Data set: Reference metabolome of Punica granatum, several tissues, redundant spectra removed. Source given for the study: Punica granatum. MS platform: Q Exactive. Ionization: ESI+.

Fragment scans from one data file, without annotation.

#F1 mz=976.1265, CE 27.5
81.034,21  109.029,9  187.039,5  193.013,5  221.008,20  231.029,21  247.024,5  259.024,36  275.019,6  277.034,100  303.013,45  321.024,8  477.030,10  639.082,5

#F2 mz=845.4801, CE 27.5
67.055,1  79.055,1  85.029,1  86.097,2  97.029,1  109.101,2  144.187,1  184.074,4  235.056,1  519.294,3  535.269,1  717.425,1  759.430,2  845.482,100

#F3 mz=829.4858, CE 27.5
67.055,4  81.071,5  91.055,4  95.086,4  105.071,4  107.086,2  109.102,2  120.963,2  140.166,1  217.113,2  728.602,2  811.489,4  829.491,100

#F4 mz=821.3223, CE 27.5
153.019,5  287.055,100  449.108,43

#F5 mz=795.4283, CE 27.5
67.055,1  71.059,1  86.097,1  87.045,1  89.060,2  105.070,8  106.074,2  121.102,1  184.074,2  267.091,1  517.202,1  691.403,8  706.647,1  795.429,100

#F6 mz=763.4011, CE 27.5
60.082,5  86.097,33  87.100,5  125.000,21  184.073,100  185.077,14  713.459,5  763.405,97

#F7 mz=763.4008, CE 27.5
60.082,4  67.055,2  71.074,2  81.071,2  86.097,15  98.985,2  125.000,9  184.073,49  185.077,8  713.459,3  745.415,2  763.406,100

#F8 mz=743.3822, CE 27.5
67.055,4  79.055,4  81.070,5  453.209,5  483.219,4  567.314,100  568.312,4  697.376,12  743.381,19

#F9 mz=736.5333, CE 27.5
66.920,1  67.055,1  74.097,2  79.055,1  81.071,2  93.071,2  162.825,1  173.134,1  304.262,1  482.307,2  488.955,1  494.230,1  595.474,3  736.533,100

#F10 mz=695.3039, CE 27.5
56.966,1  67.055,2  70.890,1  70.894,2  79.055,1  81.034,1  81.071,2  85.029,2  91.055,2  93.071,2  105.070,2  109.102,1  269.106,2  695.302,100

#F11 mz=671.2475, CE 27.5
287.055,9  351.103,7  353.081,6  369.113,7  377.085,10  393.074,9  395.092,21  409.113,9  499.151,7  518.164,6  548.169,9  595.231,8  639.220,100  671.245,81

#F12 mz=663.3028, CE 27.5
293.092,18  294.100,19  295.108,9  309.123,37  327.135,17  339.135,10  351.134,11  369.145,100  400.167,9  401.171,37  508.208,32  509.216,20  540.233,13  599.250,31

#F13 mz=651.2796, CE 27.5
235.123,5  311.137,11  360.107,5  452.196,5  456.186,7  496.179,5  497.192,9  575.263,13  619.251,100  637.255,5  651.273,28

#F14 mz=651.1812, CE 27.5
98.976,83  116.986,34  158.997,37  164.986,17  177.007,31  182.997,72  201.007,100  201.043,17  219.018,25  243.054,18  327.039,55  345.049,37  363.096,21  387.060,62

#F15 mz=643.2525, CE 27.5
67.055,1  79.055,1  81.071,1  93.070,1  643.253,100

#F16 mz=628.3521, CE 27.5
56.966,9  98.976,21  116.986,16  134.997,8  184.074,7  491.283,11  509.294,7  515.306,9  527.305,12  533.315,13  581.334,6  587.326,63  605.336,100  628.354,20

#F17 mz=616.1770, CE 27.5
468.103,3  482.120,4  483.126,9  497.143,22  498.151,38  557.164,57  616.177,100

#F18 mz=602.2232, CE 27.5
124.112,100  602.223,7

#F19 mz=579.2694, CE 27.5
56.966,18  84.960,8  98.976,48  110.976,12  116.986,18  128.986,13  158.997,11  170.996,7  177.007,9  219.018,16  237.028,23  387.206,28  405.215,10  519.248,100

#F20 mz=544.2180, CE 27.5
124.112,100  544.218,8

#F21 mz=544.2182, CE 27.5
124.112,100  544.219,4

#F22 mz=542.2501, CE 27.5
237.102,8  251.118,22  265.098,10  265.134,18  279.113,9  283.144,9  287.055,6  293.128,7  310.131,9  311.139,24  352.142,9  369.143,10  370.152,100  510.222,30

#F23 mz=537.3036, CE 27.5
185.042,1  301.202,1  537.304,100

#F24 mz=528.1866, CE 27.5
70.066,100  121.029,7  163.039,4  191.034,15  281.081,6  297.076,38  309.076,57  459.129,17  471.129,20  528.183,27

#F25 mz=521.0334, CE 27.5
119.019,20  153.018,52  154.022,26  178.049,43  206.045,68  207.049,53  223.066,43  241.791,16  277.035,27  294.772,17  435.185,17  521.027,100

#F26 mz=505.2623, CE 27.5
81.071,1  93.070,1  95.086,1  105.070,1  107.086,1  119.086,1  205.159,1  245.052,1  257.051,1  459.347,1  505.262,100

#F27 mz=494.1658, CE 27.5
55.055,11  79.055,5  81.071,17  82.066,36  124.112,83  184.133,100  494.165,9

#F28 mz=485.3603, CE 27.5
57.071,1  87.045,1  88.076,2  102.092,1  119.086,1  121.101,1  191.839,1  228.232,1  229.237,1  283.262,1  284.268,1  312.299,1  374.804,1  485.361,100

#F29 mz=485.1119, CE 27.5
156.975,9  174.985,4  180.974,5  194.990,4  198.985,19  213.001,12  285.022,4  303.033,100

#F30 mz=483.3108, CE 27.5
81.070,42  93.071,51  95.086,45  105.070,49  107.086,48  119.086,71  131.086,45  133.101,47  145.101,54  181.086,48  187.148,59  201.164,54  437.306,79  483.306,100
